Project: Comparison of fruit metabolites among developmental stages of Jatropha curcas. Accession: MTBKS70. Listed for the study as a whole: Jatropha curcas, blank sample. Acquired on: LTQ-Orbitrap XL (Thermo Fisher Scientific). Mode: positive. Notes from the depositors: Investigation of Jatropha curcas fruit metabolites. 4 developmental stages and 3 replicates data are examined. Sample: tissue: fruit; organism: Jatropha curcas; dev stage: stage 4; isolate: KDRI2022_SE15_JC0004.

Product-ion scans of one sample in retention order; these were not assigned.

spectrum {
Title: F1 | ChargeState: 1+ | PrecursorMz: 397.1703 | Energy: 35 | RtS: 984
Mass               RelativeIntensity
=====================================
378.9981           1000
378.3691           212
361.0567           162
306.9732           115
}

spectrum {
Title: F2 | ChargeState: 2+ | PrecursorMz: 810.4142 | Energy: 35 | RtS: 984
Mass               RelativeIntensity
=====================================
1222.5277          87
1221.5254          131
1166.4534          62
1165.4786          199
1164.4563          363
1066.4579          76
1065.4116          137
994.3954           72
801.9864           168
793.3113           130
788.2547           318
737.5504           278
736.9141           800
736.3086           1000
722.6262           229
681.1243           144
680.1071           974
666.1227           247
}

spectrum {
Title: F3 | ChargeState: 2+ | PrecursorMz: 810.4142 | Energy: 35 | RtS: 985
Mass               RelativeIntensity
=====================================
1222.5723          49
1221.4924          63
1165.5363          115
1164.5598          190
1065.4106          93
994.3278           50
801.7701           293
793.9916           50
788.1042           169
738.1129           69
737.4371           118
736.6126           1000
723.1209           91
722.3531           58
680.6561           313
679.8666           337
666.5829           77
665.7708           78
}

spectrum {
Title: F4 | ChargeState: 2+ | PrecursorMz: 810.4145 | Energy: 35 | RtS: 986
Mass               RelativeIntensity
=====================================
1222.5199          93
1221.5403          137
1166.4258          67
1165.4565          201
1164.4115          320
1066.3749          79
1065.3645          158
994.3842           78
801.7490           189
793.1082           93
789.0414           71
788.0529           263
737.0799           1000
736.2958           960
722.5779           202
680.6238           535
679.8710           563
666.1218           221
}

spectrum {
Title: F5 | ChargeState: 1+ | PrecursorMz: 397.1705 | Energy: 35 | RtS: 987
Mass               RelativeIntensity
=====================================
379.0033           1000
378.3452           187
360.9270           190
306.9810           103
234.1439           113
}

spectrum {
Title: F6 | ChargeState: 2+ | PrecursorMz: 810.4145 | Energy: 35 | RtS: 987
Mass               RelativeIntensity
=====================================
1222.5774          53
1221.4756          81
1166.5144          45
1165.4907          135
1164.4778          195
1066.4590          55
1065.4203          69
802.5469           61
801.7798           260
793.1024           61
788.5917           89
787.8056           108
737.5761           222
736.6183           1000
722.6145           111
681.0327           103
680.0541           507
666.0569           126
}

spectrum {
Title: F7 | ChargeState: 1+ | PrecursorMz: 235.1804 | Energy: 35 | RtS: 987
Mass               RelativeIntensity
=====================================
166.1352           60
87.0905            531
86.0350            1000
}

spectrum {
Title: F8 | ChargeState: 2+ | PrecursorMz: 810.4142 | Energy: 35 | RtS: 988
Mass               RelativeIntensity
=====================================
1222.4846          53
1221.4797          76
1166.4758          45
1165.4376          106
1164.4204          191
1066.3539          48
1065.3928          68
801.8675           140
793.2090           63
788.0942           149
737.6329           151
736.6248           1000
723.0545           59
722.3940           72
680.5258           308
679.7847           278
666.5640           101
665.8352           69
}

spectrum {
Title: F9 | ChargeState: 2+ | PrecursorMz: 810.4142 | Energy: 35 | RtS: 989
Mass               RelativeIntensity
=====================================
1222.5308          61
1221.5139          73
1165.3860          127
1164.4534          214
1066.5334          40
1065.3977          84
802.4818           111
801.7183           235
793.5574           51
788.9794           38
788.0223           180
737.5206           260
736.5733           1000
722.6418           134
681.0690           104
680.0353           567
666.0734           88
308.1898           41
}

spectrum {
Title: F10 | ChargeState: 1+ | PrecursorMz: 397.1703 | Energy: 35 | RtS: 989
Mass               RelativeIntensity
=====================================
378.9849           1000
378.2765           152
360.8822           162
355.1826           33
306.8852           57
}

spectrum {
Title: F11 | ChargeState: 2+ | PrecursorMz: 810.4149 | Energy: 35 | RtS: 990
Mass               RelativeIntensity
=====================================
1221.4242          163
1165.5029          208
1164.4189          325
1065.4547          129
802.0517           242
801.4363           78
793.5670           112
788.6122           224
787.7939           161
737.9265           100
737.0277           1000
736.2941           964
727.7646           91
722.6114           232
681.0756           187
680.0873           845
666.5377           142
665.8533           142
}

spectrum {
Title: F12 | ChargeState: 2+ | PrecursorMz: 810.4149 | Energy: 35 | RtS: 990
Mass               RelativeIntensity
=====================================
1222.4807          44
1221.4958          72
1166.5242          48
1165.5229          114
1164.4304          210
1066.4469          44
1065.4523          82
802.5476           62
801.7396           260
793.7437           61
788.6213           105
787.8486           85
737.5423           263
736.5551           1000
722.5773           112
681.0257           131
680.0257           484
666.0985           157
}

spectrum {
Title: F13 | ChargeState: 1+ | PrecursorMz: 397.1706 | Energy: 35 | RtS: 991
Mass               RelativeIntensity
=====================================
378.9252           1000
360.9588           151
306.8406           55
}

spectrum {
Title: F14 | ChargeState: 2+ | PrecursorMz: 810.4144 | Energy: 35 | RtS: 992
Mass               RelativeIntensity
=====================================
1222.5453          80
1221.5576          111
1166.4902          52
1165.4170          147
1164.3859          244
1066.4180          61
1065.4392          125
994.4079           70
801.8403           238
793.9561           75
793.0391           64
788.0866           243
737.9407           82
737.0351           799
736.3920           1000
722.6135           136
680.1945           678
666.0826           170
}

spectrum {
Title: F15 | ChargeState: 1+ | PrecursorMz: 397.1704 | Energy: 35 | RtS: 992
Mass               RelativeIntensity
=====================================
378.8506           1000
360.9445           127
306.9283           40
}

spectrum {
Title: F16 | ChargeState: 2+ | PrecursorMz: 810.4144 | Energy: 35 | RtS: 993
Mass               RelativeIntensity
=====================================
1222.5831          48
1221.5237          69
1166.5580          40
1165.4890          118
1164.3716          187
1066.4639          48
1065.4004          78
994.3987           44
801.9610           284
793.6446           59
788.9796           48
788.1368           149
737.6006           225
736.5541           1000
722.6257           121
681.1072           123
680.0423           491
666.1785           125
}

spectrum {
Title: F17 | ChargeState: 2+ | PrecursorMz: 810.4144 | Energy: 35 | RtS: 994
Mass               RelativeIntensity
=====================================
1222.4989          59
1221.4060          74
1166.5334          44
1165.5155          107
1164.4116          193
1066.4268          44
1065.3751          68
994.3912           40
801.7604           122
794.0102           42
793.1109           59
788.0810           161
737.5613           158
736.5880           1000
722.6331           151
680.5195           287
679.7585           286
666.0508           107
}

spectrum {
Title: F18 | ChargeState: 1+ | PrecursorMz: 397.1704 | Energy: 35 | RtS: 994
Mass               RelativeIntensity
=====================================
379.0187           1000
378.4050           294
360.9272           173
307.0722           40
}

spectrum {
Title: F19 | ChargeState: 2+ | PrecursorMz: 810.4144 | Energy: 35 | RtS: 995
Mass               RelativeIntensity
=====================================
1222.5443          52
1221.5371          77
1166.4539          46
1165.4647          124
1164.4136          181
1066.4213          44
1065.3701          81
802.4907           64
801.7491           240
793.1153           47
788.1920           166
737.4777           200
736.5475           1000
722.9633           54
722.3182           77
680.5649           232
679.8873           281
666.1385           122
}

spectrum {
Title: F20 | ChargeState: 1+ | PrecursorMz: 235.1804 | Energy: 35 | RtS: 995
Mass               RelativeIntensity
=====================================
166.1629           107
87.0679            563
86.0340            1000
}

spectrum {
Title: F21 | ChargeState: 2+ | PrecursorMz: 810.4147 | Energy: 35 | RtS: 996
Mass               RelativeIntensity
=====================================
1221.4646          136
1165.4799          177
1164.4443          309
1066.3785          100
1065.3430          136
994.3001           86
801.7209           241
793.1407           97
788.6752           159
787.7711           110
737.0757           1000
736.2834           942
723.2209           166
722.3586           123
681.0098           192
680.3813           372
679.7795           463
665.9985           177
}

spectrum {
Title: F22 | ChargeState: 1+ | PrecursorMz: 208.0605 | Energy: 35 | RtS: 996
Mass               RelativeIntensity
=====================================
191.0583           92
189.9636           1000
162.0539           247
}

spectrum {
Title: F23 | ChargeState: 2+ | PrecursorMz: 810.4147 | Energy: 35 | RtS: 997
Mass               RelativeIntensity
=====================================
1222.5425          79
1221.5623          110
1165.4763          170
1164.4697          301
1065.3704          138
802.0585           470
801.4368           86
793.1231           74
788.5746           153
787.8918           132
738.0883           91
737.0124           1000
736.3234           841
723.0316           137
722.3024           93
681.0779           195
680.0942           767
666.0965           212
}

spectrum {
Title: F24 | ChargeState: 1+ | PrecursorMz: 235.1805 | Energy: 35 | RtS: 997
Mass               RelativeIntensity
=====================================
166.0625           89
87.1159            549
86.0754            1000
}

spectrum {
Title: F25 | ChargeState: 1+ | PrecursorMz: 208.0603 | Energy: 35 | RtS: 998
Mass               RelativeIntensity
=====================================
190.9736           91
189.9662           1000
162.0265           240
}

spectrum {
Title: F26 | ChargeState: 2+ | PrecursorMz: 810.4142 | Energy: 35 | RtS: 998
Mass               RelativeIntensity
=====================================
1222.5537          93
1221.4766          149
1165.4825          208
1164.4890          311
1065.3972          125
802.0498           177
801.4415           89
793.1622           88
788.0747           307
737.9844           105
737.0488           901
736.3527           1000
723.1078           127
722.3913           98
681.0870           165
680.0401           840
666.4990           122
665.8846           133
}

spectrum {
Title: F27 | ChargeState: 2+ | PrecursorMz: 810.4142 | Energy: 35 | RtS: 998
Mass               RelativeIntensity
=====================================
1222.4899          94
1221.4969          140
1165.4418          212
1164.4531          319
1065.3813          129
994.4012           78
802.4193           140
801.7780           388
793.1216           74
788.3011           312
738.0264           123
737.0514           980
736.3430           1000
722.7318           215
680.5663           551
679.8050           484
666.5344           92
665.7614           105
}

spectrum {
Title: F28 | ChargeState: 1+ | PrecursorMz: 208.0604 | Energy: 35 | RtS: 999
Mass               RelativeIntensity
=====================================
191.0198           91
189.9538           1000
162.0762           234
}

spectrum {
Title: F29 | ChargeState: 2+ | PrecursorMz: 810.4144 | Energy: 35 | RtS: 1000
Mass               RelativeIntensity
=====================================
1222.4775          53
1221.4968          93
1166.4523          46
1165.4326          103
1164.4150          177
1065.4655          87
994.3187           52
801.7635           171
793.1816           62
788.5650           87
787.8722           110
737.5342           238
736.5624           1000
727.7773           46
722.5967           136
681.0514           108
680.0388           545
666.0941           147
}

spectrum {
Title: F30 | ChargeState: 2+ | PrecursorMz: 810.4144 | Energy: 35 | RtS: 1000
Mass               RelativeIntensity
=====================================
1222.5452          47
1221.4858          71
1165.4645          101
1164.4053          154
1066.4500          58
1065.4409          67
802.5380           80
801.7802           266
788.9741           65
788.0447           138
737.5882           179
736.6186           1000
723.6498           42
722.7007           118
681.5250           46
680.8971           66
680.0811           454
666.1195           88
}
